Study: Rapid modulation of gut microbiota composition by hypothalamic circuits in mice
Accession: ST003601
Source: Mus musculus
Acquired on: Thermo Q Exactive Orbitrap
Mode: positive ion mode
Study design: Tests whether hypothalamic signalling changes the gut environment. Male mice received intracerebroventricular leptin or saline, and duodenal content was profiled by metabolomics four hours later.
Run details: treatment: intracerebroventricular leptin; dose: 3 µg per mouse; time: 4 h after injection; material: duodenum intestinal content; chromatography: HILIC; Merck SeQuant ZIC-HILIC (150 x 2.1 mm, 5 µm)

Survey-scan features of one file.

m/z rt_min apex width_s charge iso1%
442.2653 8.80 5.1e5 13 - -
184.0722 8.80 4.1e5 29 - -
147.1145 8.80 3.7e5 16 - -
184.0645 8.80 3.3e5 10 - -
144.0807 8.85 1.2e6 19 - -
130.1086 8.85 6.8e5 13 - -
403.2002 8.85 5.5e5 16 - -
246.1332 8.85 3.9e5 16 - -
83.0399 8.85 3.5e5 23 - -
431.2495 8.85 3.2e5 13 - -
350.1737 8.85 3.0e5 10 - -
359.1031 8.85 2.8e5 16 - -
330.2020 8.85 2.6e5 10 - -
878.5315 8.85 1.7e5 10 - -
195.1226 8.85 1.5e5 32 - -
83.0666 8.85 8.2e4 55 - -
73.0760 8.85 6.4e4 16 - -
61.0399 8.90 1.0e6 68 - -
391.2005 8.90 5.6e5 13 - -
72.0808 8.90 5.5e5 42 - -
389.2389 8.90 5.2e5 23 - -
346.1968 8.90 4.6e5 13 - -
547.3591 8.90 3.6e5 10 - -
560.3074 8.90 2.8e5 16 - -
160.0966 8.90 2.1e5 10 - -
474.2913 8.90 2.1e5 16 - -
413.3117 8.90 1.7e5 13 - -
240.1089 8.90 1.2e5 29 - -
131.5335 8.90 1.1e5 29 - -
176.1280 8.96 7.1e5 16 - -
223.1075 8.96 6.3e5 20 - -
114.0550 8.96 5.7e5 10 - -
186.1124 8.96 4.7e5 23 - -
417.2339 8.96 3.5e5 29 - -
389.1847 8.96 2.2e5 16 - -
204.0866 8.96 2.0e5 20 - -
112.0756 8.96 1.6e5 23 - -
60.0576 9.01 4.6e5 10 - -
171.1491 9.01 4.4e5 13 - -
659.3388 9.01 3.1e5 16 1 29
171.1127 9.01 2.3e5 13 - -
647.3369 9.01 1.5e5 20 - -
84.0574 9.07 9.0e5 112 - -
630.3080 9.07 6.4e5 13 - -
276.1340 9.07 4.0e5 13 - -
433.2654 9.07 3.5e5 16 - -
134.1174 9.07 2.2e5 20 - -
102.0663 9.07 2.2e5 55 - -
512.3071 9.07 1.9e5 16 - -
533.3247 9.07 1.2e5 49 - -
822.4008 9.07 9.2e4 13 - -
100.0392 9.07 6.4e4 52 - -
96.0574 9.07 6.3e4 29 - -
151.0555 9.12 4.5e5 10 - -
150.1073 9.12 3.6e5 10 - -
154.0973 9.12 2.2e5 10 - -
219.1337 9.12 1.9e5 13 - -
213.9828 9.12 1.0e5 36 - -
470.2966 9.12 1.0e5 23 - -
218.1383 9.12 9.9e4 13 - -
114.0913 9.18 1.4e6 13 - -
155.0686 9.18 1.3e6 10 - -
158.0678 9.18 1.3e6 13 - -
104.0528 9.18 1.2e6 10 - -
64.0159 9.18 9.1e5 13 - -
267.1335 9.18 8.6e5 19 1 18
274.1757 9.18 8.5e5 23 1 18
102.0549 9.18 6.4e5 13 - -
79.0291 9.18 6.4e5 42 - -
145.1335 9.18 5.3e5 13 - -
187.1076 9.18 4.0e5 23 - -
109.0633 9.18 4.0e5 13 - -
147.0764 9.18 2.4e5 19 - -
486.2915 9.18 2.2e5 16 - -
130.0498 9.18 1.8e5 58 - -
506.3602 9.18 1.6e5 16 - -
179.0404 9.23 8.2e5 13 - -
713.0660 9.23 8.1e5 19 - -
177.0433 9.23 8.1e5 13 - -
286.1757 9.23 7.7e5 39 - -
105.0423 9.23 6.9e5 29 - -
711.0694 9.23 6.6e5 19 - -
72.0808 9.23 5.7e5 16 - -
331.1970 9.23 4.9e5 13 - -
502.2870 9.23 3.5e5 13 - -
181.0374 9.23 3.3e5 10 - -
194.0481 9.23 1.4e5 23 - -
357.3550 9.23 9.7e4 71 - -
157.0971 9.23 7.6e4 26 - -
516.3014 9.23 6.6e4 29 - -
489.2711 9.23 6.2e4 16 - -
111.0202 9.23 4.8e4 23 - -
132.0652 9.23 4.8e4 23 - -
141.0657 9.28 1.1e6 10 - -
163.1157 9.28 9.1e5 10 - -
161.0919 9.28 8.3e5 10 - -
121.0991 9.28 6.6e5 13 - -
144.0654 9.28 2.8e5 16 - -
129.1024 9.28 2.3e5 16 - -
444.2813 9.28 1.4e5 26 - -
460.2219 9.28 1.4e5 13 - -
532.2968 9.28 9.9e4 16 - -
80.0369 9.28 7.7e4 58 - -
84.0443 9.28 6.4e4 45 - -
85.0606 9.28 6.1e4 29 - -
74.0600 9.34 6.6e5 58 - -
281.1493 9.34 6.0e5 10 - -
470.3333 9.34 4.8e5 16 - -
60.0810 9.34 4.4e5 49 - -
430.2655 9.34 3.7e5 13 - -
352.1864 9.34 3.1e5 13 - -
226.1184 9.34 2.3e5 19 - -
587.3396 9.34 1.8e5 13 - -
371.2284 9.34 1.8e5 36 - -
717.3347 9.34 1.2e5 16 - -
358.1969 9.34 1.2e5 23 - -
172.9562 9.34 1.1e5 33 - -
179.0637 9.34 8.0e4 29 - -
132.0768 9.34 6.3e4 20 - -
110.0600 9.34 6.3e4 13 - -
153.1021 9.34 6.1e4 33 - -
167.0485 9.39 1.0e6 13 - -
304.1863 9.39 9.0e5 36 - -
202.1185 9.39 8.7e5 20 1 8
357.2127 9.39 8.3e5 16 1 17
176.1644 9.39 6.7e5 13 - -
383.2285 9.39 6.6e5 29 1 16
297.1440 9.39 5.5e5 16 - -
67.0418 9.39 5.3e5 74 - -
243.1337 9.39 3.9e5 13 - -
401.2389 9.39 2.8e5 20 - -
363.1692 9.39 2.6e5 13 - -
344.1635 9.39 2.1e5 13 - -
419.2497 9.39 2.0e5 26 - -
211.0746 9.39 1.2e5 13 - -
132.1092 9.39 1.1e5 16 - -
181.0971 9.39 7.7e4 39 - -
142.1105 9.39 6.5e4 16 - -
477.2818 9.45 1.2e6 13 1 25
182.9850 9.45 7.2e5 61 - -
115.0866 9.45 1.9e5 49 - -
126.0549 9.45 1.6e5 49 - -
260.1239 9.45 1.6e5 16 - -
501.3028 9.45 1.2e5 26 - -
442.2657 9.45 9.8e4 13 - -
247.1109 9.45 9.1e4 23 - -
186.0761 9.45 7.9e4 13 - -
142.0499 9.45 7.7e4 29 - -
72.0807 9.50 1.5e6 16 - -
215.1388 9.50 1.0e6 26 1 10
377.1845 9.50 6.9e5 10 - -
614.3504 9.50 6.4e5 10 - -
397.2440 9.50 4.8e5 20 - -
446.2605 9.50 4.3e5 23 1 18
111.0554 9.50 3.0e5 55 - -
346.1969 9.50 2.7e5 13 - -
461.2600 9.50 2.6e5 26 - -
190.1073 9.50 2.5e5 10 - -
128.0818 9.50 2.3e5 20 - -
186.1124 9.50 1.9e5 29 - -
333.1948 9.50 1.7e5 16 - -
143.0814 9.50 1.5e5 65 - -
174.1124 9.50 1.5e5 29 - -
83.0647 9.50 1.4e5 26 - -
87.0439 9.50 1.3e5 13 - -
391.1991 9.50 1.2e5 13 - -
108.0575 9.50 1.1e5 68 - -
421.2107 9.50 1.1e5 20 - -
131.1624 9.50 9.1e4 52 - -
86.0964 9.56 1.4e6 46 - -
295.1284 9.56 9.6e5 16 1 15
456.2810 9.56 6.0e5 16 - -
164.1281 9.56 3.4e5 13 - -
460.2760 9.56 1.8e5 39 - -
82.0525 9.56 1.0e5 75 - -
387.2233 9.61 1.6e6 16 1 18
147.0763 9.61 1.0e6 16 - -
136.0426 9.61 9.5e5 10 - -
247.1284 9.61 8.8e5 19 - -
159.1127 9.61 8.2e5 13 - -
416.2498 9.61 7.5e5 13 - -
423.2597 9.61 7.3e5 26 1 15
76.0754 9.61 7.2e5 13 - -
123.1024 9.61 5.5e5 13 - -
330.2019 9.61 5.1e5 26 1 16
403.2186 9.61 4.8e5 19 - -
380.2288 9.61 4.4e5 16 - -
376.1861 9.61 4.1e5 26 - -
292.1321 9.61 3.9e5 29 - -
759.5720 9.61 3.9e5 23 1 45
96.0808 9.61 3.2e5 13 - -
430.2654 9.61 3.0e5 26 - -
396.2240 9.61 2.9e5 13 - -
456.3173 9.61 2.7e5 13 - -
131.0897 9.61 2.7e5 16 - -
125.1065 9.61 2.7e5 19 - -
613.3547 9.61 2.1e5 16 - -
382.1965 9.61 2.0e5 19 - -
338.1699 9.61 1.9e5 16 - -
73.0777 9.61 1.8e5 13 - -
